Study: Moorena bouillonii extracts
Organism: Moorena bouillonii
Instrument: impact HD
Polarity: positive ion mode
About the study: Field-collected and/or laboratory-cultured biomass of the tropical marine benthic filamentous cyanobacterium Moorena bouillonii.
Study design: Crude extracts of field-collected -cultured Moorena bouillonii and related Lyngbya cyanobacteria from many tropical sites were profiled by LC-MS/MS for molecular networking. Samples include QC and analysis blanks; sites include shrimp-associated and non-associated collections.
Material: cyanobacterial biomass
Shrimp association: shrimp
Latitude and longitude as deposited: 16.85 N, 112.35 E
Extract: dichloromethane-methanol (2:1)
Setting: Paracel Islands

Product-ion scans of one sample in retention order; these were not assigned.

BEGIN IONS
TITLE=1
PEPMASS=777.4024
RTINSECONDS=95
164.085 65
192.083 40
254.117 28
310.148 100
369.173 38
409.219 35
445.221 41
501.250 65
600.321 77
777.403 40
END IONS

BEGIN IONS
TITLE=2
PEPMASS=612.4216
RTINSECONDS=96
84.997 50
156.116 31
171.081 59
199.078 85
275.104 64
312.169 100
313.174 22
325.158 32
326.186 49
343.171 30
END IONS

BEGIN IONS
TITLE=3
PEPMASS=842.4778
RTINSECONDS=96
311.222 14
357.173 100
358.176 23
405.141 33
438.328 31
439.330 10
484.278 20
808.234 50
809.237 21
810.230 14
END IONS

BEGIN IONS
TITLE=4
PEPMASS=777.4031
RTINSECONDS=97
164.085 64
192.082 42
254.118 25
310.147 100
369.172 43
409.222 35
445.222 48
501.250 64
600.322 76
777.405 38
END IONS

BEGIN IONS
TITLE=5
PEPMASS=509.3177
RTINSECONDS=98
225.093 71
274.165 23
320.173 100
338.187 25
341.130 16
393.236 26
447.278 40
506.328 29
507.334 45
509.324 20
END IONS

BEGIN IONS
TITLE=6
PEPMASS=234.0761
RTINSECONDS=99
178.057 13
179.065 13
180.062 9
204.064 17
205.070 11
206.079 75
207.082 9
216.064 8
217.070 10
234.076 100
END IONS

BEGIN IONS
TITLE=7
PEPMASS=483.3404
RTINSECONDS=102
86.065 39
132.077 71
180.119 69
198.131 100
265.214 67
293.211 50
311.222 73
336.244 29
374.222 30
449.333 62
END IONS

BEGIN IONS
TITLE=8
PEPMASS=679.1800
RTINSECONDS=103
121.075 51
157.056 38
184.023 69
201.052 100
357.095 40
383.076 40
401.087 61
585.159 71
621.136 82
623.136 46
END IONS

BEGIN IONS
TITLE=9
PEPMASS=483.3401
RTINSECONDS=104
86.065 38
132.077 80
180.118 89
198.130 100
265.215 75
293.211 50
311.222 72
336.244 28
374.222 29
449.333 58
END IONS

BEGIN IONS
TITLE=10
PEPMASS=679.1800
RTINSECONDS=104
121.074 41
184.023 63
201.051 100
357.095 42
383.079 42
393.073 33
401.088 44
585.160 48
621.138 54
623.136 49
END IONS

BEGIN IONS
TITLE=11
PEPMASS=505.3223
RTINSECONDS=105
195.081 100
223.077 83
236.110 88
250.127 33
292.176 44
308.172 45
401.271 34
447.278 42
459.315 44
505.322 76
END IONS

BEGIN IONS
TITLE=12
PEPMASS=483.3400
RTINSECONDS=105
86.065 44
132.077 87
180.119 89
198.131 100
265.214 73
293.211 51
311.222 69
336.243 29
374.223 20
449.332 54
END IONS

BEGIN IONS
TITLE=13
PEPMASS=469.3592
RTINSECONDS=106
86.065 38
100.082 7
132.077 100
139.088 14
170.133 83
171.137 9
254.197 6
268.176 9
282.194 10
283.224 5
END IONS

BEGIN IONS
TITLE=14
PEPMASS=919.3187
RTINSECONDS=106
100.083 100
101.087 7
134.072 7
198.040 6
319.193 7
883.341 32
884.344 15
885.342 17
886.346 7
919.317 33
END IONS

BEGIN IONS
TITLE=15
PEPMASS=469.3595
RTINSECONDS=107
86.065 43
100.083 6
132.077 100
133.080 9
139.088 8
170.133 98
171.136 12
268.178 8
282.194 18
300.206 6
END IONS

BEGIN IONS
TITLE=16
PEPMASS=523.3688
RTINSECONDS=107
209.097 48
238.127 5
241.126 49
242.130 5
322.189 59
323.192 11
354.217 24
355.221 5
521.351 5
523.370 100
END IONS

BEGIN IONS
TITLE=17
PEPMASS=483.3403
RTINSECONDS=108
86.065 54
132.077 100
170.132 21
180.118 84
198.130 99
265.214 66
293.211 43
311.222 71
336.245 23
449.333 55
END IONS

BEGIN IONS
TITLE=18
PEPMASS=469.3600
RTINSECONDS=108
86.065 40
132.077 99
133.080 9
139.089 9
170.133 100
171.136 12
198.130 5
254.197 8
268.176 8
282.194 16
END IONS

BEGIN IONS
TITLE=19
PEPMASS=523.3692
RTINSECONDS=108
192.117 5
209.098 45
238.127 7
241.126 45
242.128 7
322.189 63
323.192 11
354.217 23
521.348 5
523.369 100
END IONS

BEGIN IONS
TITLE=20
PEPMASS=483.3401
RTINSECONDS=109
86.065 50
132.077 100
170.133 22
180.118 78
198.131 95
265.215 58
293.211 38
311.222 69
336.244 24
449.333 54
END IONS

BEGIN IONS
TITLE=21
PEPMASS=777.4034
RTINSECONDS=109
164.086 100
192.083 59
220.081 43
296.130 28
391.174 22
445.222 28
487.234 73
586.304 70
587.309 30
777.404 30
END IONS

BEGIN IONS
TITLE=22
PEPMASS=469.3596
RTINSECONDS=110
86.065 42
100.082 6
114.064 7
132.077 100
133.079 6
139.088 8
170.133 100
171.136 18
268.176 5
282.194 12
END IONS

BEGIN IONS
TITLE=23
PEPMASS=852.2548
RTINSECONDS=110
424.089 12
756.264 16
790.223 74
791.226 32
792.233 75
793.236 27
794.236 29
795.240 8
850.244 86
852.253 100
END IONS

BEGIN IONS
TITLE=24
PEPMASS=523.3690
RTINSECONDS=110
209.098 42
238.126 8
241.126 38
242.129 6
322.188 51
323.192 12
354.217 24
521.306 6
521.350 6
523.369 100
END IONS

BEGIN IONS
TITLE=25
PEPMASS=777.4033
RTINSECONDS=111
164.085 100
192.082 56
220.079 41
296.132 30
445.222 18
487.234 81
488.237 24
586.304 72
587.307 25
777.403 31
END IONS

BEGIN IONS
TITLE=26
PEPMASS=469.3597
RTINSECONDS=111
86.065 42
114.064 6
121.076 6
132.077 100
139.087 16
170.133 85
171.138 12
214.035 6
268.177 8
282.195 14
END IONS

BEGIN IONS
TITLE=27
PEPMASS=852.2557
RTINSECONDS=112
424.091 10
756.261 15
790.223 84
791.227 35
792.232 66
793.235 28
794.235 24
795.242 10
850.243 86
852.253 100
END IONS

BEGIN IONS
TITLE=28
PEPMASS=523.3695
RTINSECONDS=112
209.098 49
210.101 6
238.125 6
241.126 44
322.189 63
323.193 12
354.217 20
355.221 6
521.302 9
523.369 100
END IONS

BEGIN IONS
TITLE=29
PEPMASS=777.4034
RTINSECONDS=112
164.086 100
192.083 54
220.081 39
296.132 26
445.223 22
487.234 71
488.235 23
586.306 74
587.307 29
777.401 36
END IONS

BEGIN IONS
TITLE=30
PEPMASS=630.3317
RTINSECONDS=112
216.085 100
217.088 16
234.097 4
239.073 6
244.118 8
413.213 4
415.227 6
END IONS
